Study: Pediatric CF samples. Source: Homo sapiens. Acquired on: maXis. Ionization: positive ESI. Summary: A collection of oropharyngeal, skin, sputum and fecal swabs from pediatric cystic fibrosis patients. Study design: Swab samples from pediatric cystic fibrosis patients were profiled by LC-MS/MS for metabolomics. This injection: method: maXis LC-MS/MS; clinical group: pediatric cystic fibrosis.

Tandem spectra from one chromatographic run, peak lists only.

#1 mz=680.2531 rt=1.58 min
337.1030/0.462
338.1065/0.091
365.1333/1.000
366.1377/0.227

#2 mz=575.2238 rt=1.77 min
202.0492/0.054
233.0715/0.087
241.0208/0.042
261.1046/0.333
304.8609/0.045
337.1019/1.000
338.1086/0.176
339.1062/0.052
365.1309/0.824
366.1372/0.152
380.9871/0.048
508.9485/0.046

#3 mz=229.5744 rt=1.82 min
95.0381/0.048
105.0283/1.000
123.0119/0.052
129.0397/0.062
141.0160/0.053
145.0149/0.056
149.0570/0.627
150.0556/0.047
160.9875/0.041
163.0241/0.119
178.9944/0.060
181.0390/0.047
182.9990/0.046
186.9341/0.043
187.0667/0.041
189.0298/0.051
197.0015/0.116
201.0924/0.106
207.0642/0.068
215.0249/0.144
216.0243/0.058
222.0066/0.041

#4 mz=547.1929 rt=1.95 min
233.0758/0.125
337.1018/1.000
338.1074/0.220

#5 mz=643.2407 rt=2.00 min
149.0561/0.584
183.0944/0.053
233.0733/0.084
239.0573/0.058
315.1284/0.075
323.0994/0.056
332.1368/0.064
337.1016/0.214
343.0033/0.058
402.9934/0.050
403.9264/0.049
423.1534/0.080
439.1390/0.059
440.7550/0.068
457.1121/0.072
484.0601/0.071
507.0891/0.062
515.6092/0.074
522.1212/0.045
584.2327/0.050
627.0119/0.074
643.2445/1.000

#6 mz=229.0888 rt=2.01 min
94.0615/0.112
99.0392/0.050
103.0493/0.052
105.0283/1.000
106.0335/0.095
109.0624/0.050
134.0086/0.058
136.8769/0.043
139.0005/0.068
141.0161/0.052
145.0309/0.062
149.0566/0.377
160.9860/0.144
162.0750/0.077
163.0275/0.084
165.9881/0.091
175.0798/0.050
177.0912/0.068
179.0067/0.055
182.0630/0.060
184.0118/0.082
185.1045/0.058
190.9327/0.046
197.0079/0.051
199.0414/0.071
201.0885/0.088
202.0864/0.055
211.0750/0.062
215.0245/0.138
217.0658/0.055

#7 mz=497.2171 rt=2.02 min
197.0127/0.053
261.1037/0.052
331.2143/0.045
337.1011/1.000
338.1063/0.237
339.1080/0.112

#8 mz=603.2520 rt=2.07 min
261.1052/0.173
305.0358/0.053
337.0996/0.206
348.2002/0.053
362.9616/0.053
365.1353/1.000
366.1403/0.102
367.1434/0.056
372.0035/0.091
395.4836/0.104
398.1486/0.049
400.0833/0.061
401.0884/0.062
425.5039/0.061
445.2284/0.075
478.9062/0.052
481.9893/0.068
527.0854/0.055
532.2889/0.049
571.0659/0.058
578.0884/0.059

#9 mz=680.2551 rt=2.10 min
337.1023/0.399
338.1035/0.110
365.1340/1.000
366.1371/0.197

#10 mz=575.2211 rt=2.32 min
163.0679/0.047
183.0990/0.044
233.0730/0.167
247.0440/0.041
261.1059/0.575
262.1146/0.100
265.1341/0.051
279.1274/0.046
330.8305/0.040
336.9659/0.045
337.1037/0.760
338.1103/0.196
339.0907/0.047
361.2789/0.053
365.1354/1.000
366.0951/0.066
366.1399/0.295
367.1438/0.173
414.8676/0.048
492.8222/0.047
573.6904/0.057

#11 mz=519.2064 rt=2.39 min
85.0292/0.050
118.0574/0.059
143.0652/0.064
144.0783/0.078
146.0569/0.183
168.0536/0.064
188.0652/1.000
189.0722/0.173
205.1006/0.054
223.0132/0.058
230.1390/0.058
240.0779/0.055
281.1320/0.060
313.0371/0.049
331.1700/0.049
335.0273/0.041
351.1362/0.041
354.9124/0.044
365.1270/0.131
384.0859/0.041
393.0603/0.049
403.9920/0.042
437.2400/0.047
443.0749/0.044
498.9465/0.044

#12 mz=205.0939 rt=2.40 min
79.0490/0.062
90.0400/0.044
91.0505/0.257
100.0198/0.042
103.0513/0.045
105.0627/0.067
107.0454/0.057
115.0505/0.680
116.0568/0.296
117.0540/0.563
118.0605/1.000
119.0640/0.079
122.0289/0.047
130.0609/0.458
131.0623/0.049
132.0771/0.142
141.0555/0.085
142.0598/0.327
143.0671/0.808
144.0765/0.235
146.0609/0.049
147.0407/0.041
170.0573/0.044
175.0267/0.042
